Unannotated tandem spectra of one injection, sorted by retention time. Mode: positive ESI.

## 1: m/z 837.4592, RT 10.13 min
175.1325 3
233.1729 3
309.2790 19
310.2843 4
311.2896 6
561.3677 3
679.4533 3
834.5476 3
834.6047 5
834.7050 6
835.4802 27
835.5907 5
835.7051 5
837.4614 100

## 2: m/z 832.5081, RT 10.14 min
279.0882 17
309.2771 100
310.2837 25
367.0215 22
433.1412 17
435.1931 16
451.1620 16
481.1998 17
482.2121 18
537.2669 75
538.2684 19
583.2723 21
639.3315 66
640.3406 27

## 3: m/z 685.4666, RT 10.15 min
123.1160 9
131.0842 6
165.0860 6
193.1200 10
195.0963 10
241.1441 6
387.2505 7
403.2477 11
405.2186 20
459.3503 7
513.3463 24
514.3561 7
683.4766 7
685.4626 100

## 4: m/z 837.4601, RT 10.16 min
175.1290 3
226.9529 2
233.1709 3
309.2768 9
310.2797 2
409.2658 3
679.4600 2
781.3899 4
833.5811 3
834.6961 2
835.4784 12
835.5529 2
835.7086 3
837.4594 100

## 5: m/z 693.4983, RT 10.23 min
83.0519 6
107.0841 6
133.1025 9
145.1028 8
218.2016 6
306.1560 8
391.2425 6
411.2833 6
533.3732 13
690.4698 8
690.4996 9
691.5031 29
691.5846 8
693.4987 100

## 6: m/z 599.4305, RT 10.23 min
109.1012 5
196.1022 9
299.1634 7
305.2079 6
315.1585 9
317.1704 100
318.1695 8
319.1785 9
319.2052 6
345.1978 8
365.1298 5
537.4067 6
597.4077 8
597.4592 20

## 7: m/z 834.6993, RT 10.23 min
117.0908 17
175.1337 22
199.1485 9
221.1379 9
233.1777 9
309.2764 100
310.2806 16
311.2886 12
479.3581 9
537.2809 18
538.2692 10
831.6290 10
832.5643 12
834.6984 30

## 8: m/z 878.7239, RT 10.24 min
309.2801 100
310.2770 19
311.2892 13
325.1948 10
354.3083 9
376.9842 12
451.0545 13
461.3587 9
507.1282 12
619.2538 10
874.6675 12
875.6476 8
876.5844 23
878.7162 36

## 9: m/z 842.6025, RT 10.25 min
115.0758 40
117.0898 52
175.1328 87
215.1460 69
233.1758 80
244.1620 63
273.1856 49
447.2843 44
563.3763 45
839.5651 78
839.6514 89
840.5623 89
840.6522 100
842.5914 65

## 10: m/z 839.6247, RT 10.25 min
117.0895 45
157.1213 38
175.1314 49
233.1736 84
273.1856 27
291.2141 47
447.2942 26
621.4120 25
679.4587 24
736.3932 25
795.5474 24
836.7038 35
837.4647 100
837.5598 34

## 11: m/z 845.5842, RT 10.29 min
117.0909 34
157.1197 26
175.1303 29
186.1227 19
244.1717 25
389.2562 23
563.3714 19
621.4133 35
841.5905 21
842.1065 43
842.5983 42
843.1088 27
843.6022 38
845.5859 100

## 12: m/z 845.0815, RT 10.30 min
175.1331 21
186.1227 23
215.1469 27
244.1628 19
273.1876 21
389.2481 19
447.2901 26
563.3707 29
621.4169 22
679.4598 21
842.1018 19
842.5965 67
843.1074 22
845.0813 100

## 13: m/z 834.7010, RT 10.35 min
117.0900 19
157.1214 15
175.1312 43
233.1102 19
233.1723 12
309.2766 100
310.2810 23
331.2148 11
337.1089 14
517.3830 55
518.3889 12
679.4596 12
830.5515 11
834.6937 28

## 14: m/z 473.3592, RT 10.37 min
87.0407 10
91.0543 5
109.0599 7
117.0738 9
130.1419 7
132.0854 5
136.1241 7
153.0908 6
171.1157 6
178.0980 7
191.1025 7
195.1111 8
199.1669 5
473.3618 100

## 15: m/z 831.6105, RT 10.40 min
115.0738 26
117.0907 58
157.1210 39
233.1785 27
277.2094 24
291.2097 24
302.2076 28
309.2773 100
337.1003 37
517.3793 87
518.3937 24
519.4032 40
650.5630 27
829.6195 79

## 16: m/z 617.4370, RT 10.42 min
211.0589 4
269.2467 3
311.2881 8
325.1973 3
331.1481 8
333.1653 30
334.1723 4
335.1909 5
336.1845 5
361.2001 4
403.2772 3
615.4229 14
615.4922 4
617.4364 100

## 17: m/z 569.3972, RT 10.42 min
125.0926 46
151.1124 50
159.1195 41
165.0934 91
249.1486 40
261.1838 51
279.1977 67
309.2796 68
371.2368 60
389.2530 73
415.3162 47
447.2991 100
566.4796 50
567.4636 75

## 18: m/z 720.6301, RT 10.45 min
117.0892 16
157.1222 10
233.1727 23
262.1889 12
283.2611 100
284.2624 25
291.2121 12
438.2835 11
447.2949 9
563.3690 12
679.4539 11
717.4873 36
718.4884 22
720.6345 26

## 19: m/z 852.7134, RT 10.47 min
133.0875 4
161.1330 4
167.1051 4
198.1618 4
264.2029 4
283.1716 5
283.2616 100
284.2666 23
314.2661 4
343.2258 4
471.3161 5
849.5686 4
849.6887 4
852.7061 18

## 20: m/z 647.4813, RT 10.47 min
135.1196 5
147.1118 5
195.1187 6
215.1834 6
277.2182 5
283.2596 6
317.1718 8
323.2610 6
324.2596 5
325.2443 5
337.1044 16
391.2417 11
645.4609 18
647.4866 100

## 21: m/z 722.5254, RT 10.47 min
108.0905 13
133.0834 11
175.1303 29
233.1729 29
283.2620 100
284.2661 23
411.3580 13
447.3002 14
525.3492 14
563.3721 11
621.4216 14
719.5146 30
720.5292 13
720.6320 35

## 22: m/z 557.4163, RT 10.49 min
93.0664 9
107.0799 10
109.0695 8
143.0867 9
149.0972 10
167.1038 9
209.1152 9
275.1548 9
301.1771 100
302.1747 8
303.1901 37
554.4786 9
555.4581 11
557.4105 23

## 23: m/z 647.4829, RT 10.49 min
117.0718 5
183.1319 5
225.1033 5
231.1712 6
279.2293 5
297.2771 13
335.2156 11
335.2581 5
337.1039 8
361.1920 9
391.2443 7
392.2450 7
645.4773 20
647.4829 100

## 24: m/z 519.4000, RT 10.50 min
107.0837 8
123.0761 7
149.0621 9
149.0965 6
201.1592 7
219.0938 6
233.1109 14
234.1164 9
235.1290 100
236.1370 11
345.2495 7
444.3585 8
454.3573 6
519.4028 38

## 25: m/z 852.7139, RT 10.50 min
117.0939 7
176.0945 6
253.1926 5
271.2671 7
283.2598 100
284.2647 49
350.7637 5
481.3987 5
539.3658 6
848.6650 7
849.5693 6
849.6983 9
850.6051 8
852.7189 36

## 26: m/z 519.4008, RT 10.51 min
109.0618 7
116.0649 7
121.0994 6
135.1141 6
148.0378 6
159.1196 5
171.1281 8
209.1194 5
233.1127 16
235.1283 100
236.1332 13
298.3426 5
517.3840 19
519.3989 27

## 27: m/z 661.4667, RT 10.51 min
180.0683 28
265.1394 39
275.1605 40
319.1776 47
335.2595 27
401.2365 30
403.2478 46
404.2625 35
405.2151 60
489.3518 100
490.3602 40
505.3802 28
659.4377 79
659.4910 81

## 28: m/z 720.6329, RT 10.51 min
117.0895 18
157.1208 13
175.1316 20
177.1199 9
233.1721 24
283.2615 100
284.2662 18
447.2835 12
505.3362 18
563.3730 11
679.4561 15
717.4927 26
718.5084 18
720.6314 51

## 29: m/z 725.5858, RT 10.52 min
175.1324 25
233.1748 10
283.2616 14
284.2640 8
380.7465 7
389.2529 10
447.2928 19
487.3156 9
496.8306 7
505.3346 7
679.4683 8
722.5163 10
723.5494 16
725.5847 100

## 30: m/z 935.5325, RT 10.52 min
207.2171 7
395.0209 39
413.0336 28
469.0948 20
525.1581 23
582.2281 8
655.2927 7
767.4175 7
841.4927 11
931.7306 9
932.7074 8
933.6666 7
933.7606 11
935.5357 100

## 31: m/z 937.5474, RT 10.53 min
307.2604 2
397.0411 1
414.0194 1
469.1014 2
470.0972 2
526.1678 2
539.2689 2
597.4142 1
767.4155 3
934.6732 2
935.5337 27
935.6401 2
935.7054 2
937.5488 100

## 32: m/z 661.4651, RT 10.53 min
161.0958 7
165.0884 10
167.1050 8
311.2941 18
319.1848 7
341.2976 11
403.2169 10
403.2485 7
467.3761 10
489.3536 11
545.4169 7
658.4547 8
659.4465 22
661.4633 100

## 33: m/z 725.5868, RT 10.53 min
175.1340 9
199.1675 15
284.2623 12
389.2473 13
447.2925 26
506.3329 8
583.8882 10
612.9196 14
621.4406 10
657.4747 12
679.4610 28
723.4836 9
723.5663 13
725.5853 100

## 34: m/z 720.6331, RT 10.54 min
117.0924 31
175.1318 38
233.1734 16
283.2611 100
284.2628 17
291.2161 14
389.2497 16
447.2886 21
621.4118 15
655.4792 18
717.4915 24
718.4860 20
718.5792 17
720.6313 51

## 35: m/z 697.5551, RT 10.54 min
99.0461 5
109.0980 9
167.1038 8
221.1115 5
221.1531 5
267.1298 5
381.2353 8
387.2459 7
399.2359 6
417.2166 7
511.3979 5
694.5074 6
695.5275 19
697.5557 100

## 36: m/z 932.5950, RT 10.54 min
393.0058 30
395.0202 66
411.0147 51
413.0344 100
414.0374 21
467.0754 24
469.0982 51
523.1463 27
525.1551 70
526.1598 43
579.2014 18
581.2200 23
655.2870 32
711.3543 22

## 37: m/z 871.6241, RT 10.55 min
115.0747 50
157.1188 31
159.1378 32
175.1320 55
186.1232 59
233.1694 45
291.2178 54
328.7481 39
621.4209 38
868.6364 44
868.6933 42
869.5891 48
869.6476 62
871.6318 100

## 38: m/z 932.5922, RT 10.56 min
393.0055 31
395.0209 100
411.0150 37
413.0338 95
414.0425 19
451.0836 18
467.0785 25
469.0942 90
523.1451 23
525.1575 99
581.2266 21
655.2997 39
711.3640 29
842.4946 18

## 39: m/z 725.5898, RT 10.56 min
117.0902 8
157.1230 9
175.1338 13
199.1690 16
283.2584 8
284.2636 8
447.2923 9
525.3499 9
563.3743 9
621.4202 13
655.4963 7
679.4561 8
723.5740 8
725.5887 100

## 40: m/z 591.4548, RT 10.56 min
135.1151 8
195.0936 7
234.1752 6
277.1353 11
283.2542 8
305.1720 12
307.1862 100
308.1928 11
309.1869 7
318.1807 8
319.1909 17
588.4332 10
588.5486 7
589.4396 28

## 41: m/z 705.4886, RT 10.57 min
97.0998 9
133.0847 10
233.1722 10
309.2734 14
311.2955 27
339.2946 9
365.1349 72
419.2501 9
505.3302 10
517.3823 14
701.4966 10
702.4979 20
703.4981 23
705.4896 100

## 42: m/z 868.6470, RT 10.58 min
117.0904 43
157.1220 48
175.1342 88
186.1208 47
233.1738 100
244.1652 60
273.1906 49
367.2650 44
389.2502 50
447.2986 49
505.3394 55
563.3768 36
866.6872 61
868.6356 95

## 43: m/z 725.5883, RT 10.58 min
117.0913 20
157.1194 11
175.1312 17
199.1682 18
233.1696 13
284.2657 18
331.2045 15
563.3770 12
621.4185 12
679.4647 10
680.4644 15
722.6343 12
723.5221 18
725.5890 100

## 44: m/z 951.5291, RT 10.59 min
233.1781 6
269.7030 7
349.2144 7
575.3734 7
579.4222 7
719.9951 7
740.4778 10
947.4998 10
947.7159 11
948.6802 12
948.7256 6
949.5419 51
949.7327 9
951.5241 100

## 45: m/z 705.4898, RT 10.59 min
145.0984 9
195.0994 10
309.2783 31
311.2959 28
312.3138 10
333.1644 9
365.1351 100
417.2227 14
517.3949 10
563.3701 10
702.5005 23
703.4082 9
703.5034 49
705.4872 72

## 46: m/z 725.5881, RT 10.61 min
117.0893 15
175.1341 8
233.1718 17
244.1654 7
283.2578 10
389.2375 7
447.2906 7
467.3038 11
524.8455 9
563.3728 13
564.3809 7
621.4260 11
722.6384 7
725.5868 100

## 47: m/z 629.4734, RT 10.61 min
168.1097 9
227.1983 9
264.2693 19
295.2235 9
309.2773 19
329.2435 12
343.1831 21
345.2024 100
346.1995 20
347.2131 10
373.2890 10
412.3623 13
627.4539 33
629.4698 61

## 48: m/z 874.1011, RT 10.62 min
117.0905 38
157.1215 29
186.1223 36
215.1435 28
233.1730 27
273.1877 23
505.3330 28
621.4105 23
679.4508 29
737.5029 23
871.1199 33
871.6202 67
872.1259 29
874.1028 100

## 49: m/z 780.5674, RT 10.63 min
115.0736 29
117.0904 51
157.1218 63
175.1319 66
186.1208 26
233.1744 100
234.1772 26
244.1662 32
291.2165 43
389.2594 38
505.3339 54
737.5010 30
778.5716 30
780.5765 28

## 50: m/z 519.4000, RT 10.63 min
121.1096 3
151.1130 5
188.1176 4
214.2507 3
221.1130 4
233.1152 3
235.1283 100
236.1330 20
259.1291 5
318.2026 3
353.3341 3
501.3950 4
517.4067 4
519.4041 37

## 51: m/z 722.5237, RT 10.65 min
115.0748 9
117.0904 19
175.1334 16
233.1755 26
283.2624 100
284.2690 15
291.2203 9
447.2936 18
496.3286 9
563.3706 8
679.4587 10
719.5078 12
720.5290 9
720.6341 31

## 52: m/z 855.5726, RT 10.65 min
133.0865 26
175.1340 26
177.1103 20
283.2635 62
513.3926 48
514.3862 19
557.4150 40
847.0630 21
847.5627 18
852.7073 100
853.5971 13
853.6331 15
853.7195 42
855.5764 58

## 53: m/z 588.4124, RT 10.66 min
117.0900 88
175.1320 61
176.1330 44
233.1732 52
303.1531 55
305.1723 44
307.1872 93
389.2448 52
411.3606 59
447.2899 100
505.3373 80
563.3752 60
585.4518 78
586.4529 49

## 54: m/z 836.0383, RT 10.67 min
133.0854 23
175.1288 15
177.1141 36
293.1377 15
309.2805 42
513.3948 51
514.3950 23
557.4181 45
558.4213 15
609.8608 19
612.3343 12
833.5623 61
834.0615 21
836.0385 100

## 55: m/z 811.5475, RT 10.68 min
133.0852 36
177.1124 20
188.0990 23
249.1109 19
283.2625 79
284.2653 19
513.3925 100
514.3976 45
557.4200 71
652.5875 35
808.6864 75
809.6053 19
809.6929 60
811.5421 76

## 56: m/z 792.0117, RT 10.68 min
133.0852 35
249.1128 21
293.1408 17
309.2766 61
513.3906 100
514.3957 35
557.4180 82
558.4198 27
565.8307 17
568.3126 15
788.5995 14
789.5349 33
790.0331 50
792.0115 84

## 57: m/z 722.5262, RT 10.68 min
117.0899 23
157.1223 19
175.1317 22
233.1743 32
273.1878 12
283.2617 100
284.2673 28
291.2206 13
389.2506 13
447.2932 13
505.3342 18
679.4589 15
719.5052 12
720.6360 47

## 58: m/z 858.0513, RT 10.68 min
133.0863 32
175.1356 24
177.1136 20
188.1022 18
513.3956 73
514.3880 21
557.4215 53
558.4204 29
854.6325 49
854.7120 15
855.5734 75
855.6368 43
856.0729 36
858.0519 100

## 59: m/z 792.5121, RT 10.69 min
133.0875 30
177.1120 22
249.1112 15
293.1360 23
309.2780 40
513.3907 100
514.3923 24
557.4177 38
558.4177 25
789.5355 35
790.0372 46
790.5386 22
790.6772 47
792.5125 51

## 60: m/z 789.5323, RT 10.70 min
133.0862 43
177.1105 22
221.1407 15
249.1107 19
293.1356 44
309.2794 71
310.2771 18
513.3902 100
514.3939 52
557.4177 88
558.4203 31
781.0158 14
787.5598 35
789.5339 62

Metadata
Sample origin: Homo sapiens
Mass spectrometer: maXis
Study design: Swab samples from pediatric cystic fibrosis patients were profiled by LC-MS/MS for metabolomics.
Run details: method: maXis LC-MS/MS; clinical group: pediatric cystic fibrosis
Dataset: Pediatric CF samples
Keywords: Cystic fibrosis, pediatric
MassIVE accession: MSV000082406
